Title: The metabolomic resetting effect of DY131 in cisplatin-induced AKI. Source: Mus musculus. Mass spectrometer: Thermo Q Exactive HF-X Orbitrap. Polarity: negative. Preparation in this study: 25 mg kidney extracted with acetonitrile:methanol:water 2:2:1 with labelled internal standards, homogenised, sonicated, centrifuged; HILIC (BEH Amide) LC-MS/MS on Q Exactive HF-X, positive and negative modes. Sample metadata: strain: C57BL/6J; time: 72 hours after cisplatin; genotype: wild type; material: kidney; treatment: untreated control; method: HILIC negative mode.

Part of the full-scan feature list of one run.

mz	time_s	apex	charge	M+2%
180.027	199	2.4e5	-	-
137.985	200	8.7e5	-	-
206.081	201	3.1e6	1	-
111.019	201	2.3e6	-	-
141.016	201	9.5e5	-	-
113.023	201	6.1e5	-	-
256.013	201	2.9e5	-	-
201.024	202	4.9e5	-	-
172.097	203	4.7e6	1	-
869.675	203	4.3e5	1	-
871.691	203	3.3e5	1	-
300.039	204	2.5e5	-	-
196.047	204	2.4e5	-	-
157.035	204	3.5e7	1	-
114.030	204	3.5e6	-	-
97.003	204	2.1e6	-	-
162.041	204	1.1e6	1	-
140.009	204	4.5e5	-	-
256.068	204	3.8e5	-	-
95.951	204	3.0e5	-	-
337.062	204	2.6e5	-	-
204.066	206	4.3e6	-	-
103.039	206	2.6e6	1	-
160.075	206	4.9e5	-	-
220.064	206	4.6e5	-	-
859.602	206	4.4e5	1	20
188.034	207	1.1e6	1	-
144.044	207	8.2e5	-	-
192.065	208	6.4e6	-	-
737.537	208	4.4e5	-	-
761.582	209	8.5e6	1	12
759.566	209	4.9e6	1	-
687.543	209	7.5e5	1	-
170.081	209	5.5e5	-	-
685.530	209	3.7e5	1	-
800.590	209	3.6e5	1	-
735.522	209	2.5e5	-	-
109.051	210	2.6e5	-	-
139.984	211	9.5e6	-	-
141.979	211	9.0e5	-	-
129.018	211	6.3e5	-	-
181.050	211	3.6e5	-	-
626.345	212	1.7e6	1	8
552.308	212	3.0e5	-	-
602.346	213	1.1e6	1	15
193.001	213	3.0e5	-	-
199.037	213	2.4e5	-	-
178.050	214	1.6e7	1	-
223.081	214	1.6e6	-	-
163.060	214	3.8e5	-	-
909.550	214	4.1e6	1	20
183.081	214	8.7e5	-	-
580.361	214	8.5e5	1	-
192.033	214	4.8e5	-	-
843.539	214	4.0e5	-	-
885.550	215	9.9e6	1	19
172.097	215	1.7e6	1	-
216.123	215	5.6e5	-	-
273.007	215	4.8e5	-	-
224.165	215	2.8e5	-	-
188.092	215	2.7e5	-	-
130.086	215	2.6e5	-	-
881.519	216	2.8e6	1	-
857.520	216	2.6e6	1	19
578.346	216	1.7e6	1	-
524.278	216	1.6e6	1	-
117.055	216	6.7e5	-	-
504.309	216	3.9e5	-	-
115.039	216	3.1e5	-	-
462.298	216	2.8e5	-	-
500.277	217	2.1e6	1	-
810.530	218	4.8e6	1	15
834.528	218	1.8e6	1	21
808.510	218	5.5e5	-	-
861.545	218	4.0e5	1	-
832.513	218	2.4e5	-	-
158.081	219	6.1e6	1	-
806.495	219	8.8e5	1	-
436.283	219	3.3e5	-	-
582.377	220	8.0e6	1	7
190.053	220	2.1e6	1	-
508.340	220	1.7e6	1	-
101.023	221	3.0e6	-	-
782.497	221	1.5e6	1	13
580.361	221	1.4e6	-	-
506.325	221	3.2e5	-	-
568.361	221	3.1e5	-	-
833.519	221	3.1e5	-	-
578.345	222	1.1e6	-	-
786.528	222	3.9e5	1	-
476.278	222	2.6e5	-	-
156.066	223	3.6e6	-	-
554.345	224	1.6e7	1	6
480.310	224	5.1e6	1	4
255.232	224	5.9e5	1	-
243.135	224	4.2e5	-	-
138.055	224	3.3e5	-	-
593.355	224	2.9e5	1	-
146.027	224	3.6e5	-	-
478.293	226	1.1e6	1	-
540.367	226	9.2e5	1	-
466.330	226	3.0e5	-	-
162.022	227	3.5e6	1	-
452.278	229	1.9e6	1	-
112.039	229	2.6e5	-	-
151.025	235	1.7e7	1	-
144.065	235	4.9e6	1	-
286.972	235	1.5e6	-	-
385.945	235	3.3e5	-	-
387.941	235	3.0e5	-	-
328.940	235	2.4e5	-	-
322.949	235	8.2e6	1	92
326.943	235	2.5e6	-	-
288.969	235	1.0e6	-	-
210.016	235	3.6e5	-	-
593.026	235	3.2e5	-	-
186.112	236	3.5e5	-	-
303.049	236	3.3e5	-	-
267.073	237	8.2e7	1	1
535.154	237	3.5e6	1	-
135.030	237	3.0e6	-	-
330.069	237	9.5e5	-	-
803.235	237	4.3e5	1	-
557.135	237	2.9e5	-	-
142.050	238	4.2e5	-	-
283.081	239	6.9e5	-	-
357.105	240	6.8e5	-	-
89.023	241	2.8e8	1	1
87.007	241	1.2e6	-	-
88.792	241	1.1e6	-	-
89.255	241	1.1e6	-	-
179.055	241	1.0e6	-	-
92.033	241	5.3e5	-	-
307.034	241	4.0e5	-	-
293.033	241	2.6e5	-	-
187.041	242	6.8e6	1	-
186.044	242	1.6e6	-	-
201.037	242	4.0e5	-	-
221.012	243	8.4e5	-	-
151.060	244	7.6e5	-	-
103.039	247	2.5e6	1	-
100.021	248	5.1e5	-	-
144.011	248	2.9e5	-	-
145.049	248	2.7e5	-	-
189.039	250	4.6e5	-	-
151.060	251	8.5e5	-	-
150.041	252	4.9e5	-	-
103.039	254	1.3e6	-	-
132.011	257	1.7e6	-	-
230.996	257	3.0e5	-	-
146.965	259	2.6e5	-	-
187.041	259	3.5e5	-	-
544.266	261	4.0e5	1	-
243.062	263	4.5e5	1	-
643.286	263	3.3e5	1	11
619.288	264	9.4e5	1	-
175.983	264	5.6e5	-	-
114.935	265	4.4e5	-	-
135.970	266	6.2e5	-	-
187.041	266	4.5e5	-	-
524.298	268	4.3e5	1	-
130.050	271	5.3e5	-	-
341.083	272	5.2e5	1	2
187.041	272	3.0e5	-	-
314.064	272	2.7e5	1	30
599.319	273	1.3e6	1	-
283.077	275	3.5e5	1	-
87.019	278	2.4e5	-	-
164.071	284	5.8e6	1	-
152.995	285	1.7e7	1	-
122.975	285	4.4e5	-	-
306.998	285	3.9e5	-	-
123.901	285	2.5e5	-	-
282.084	286	3.9e6	1	-
436.087	286	4.2e5	-	-
203.082	287	1.1e6	1	-
218.103	288	9.0e5	-	-
130.086	289	2.5e7	1	-
133.105	289	1.6e6	-	-
364.282	289	6.7e5	-	-
293.208	290	1.1e6	1	-
224.165	290	5.0e5	1	-
222.134	291	1.2e7	1	-
176.092	293	1.2e6	-	-
152.995	294	5.6e6	1	-
175.983	295	5.0e5	-	-
182.031	297	5.6e5	-	-
123.901	298	2.7e5	-	-
116.034	305	3.9e5	-	-
141.016	307	9.0e5	-	-
201.024	307	6.0e5	1	-
182.031	308	5.9e5	1	-
146.965	309	2.4e5	-	-
148.042	310	2.4e6	1	4
135.970	310	5.0e5	-	-
181.071	310	3.8e5	-	-
217.002	311	2.1e6	-	-
215.032	313	2.4e6	1	-
242.051	313	1.6e6	1	-
128.034	313	7.7e5	-	-
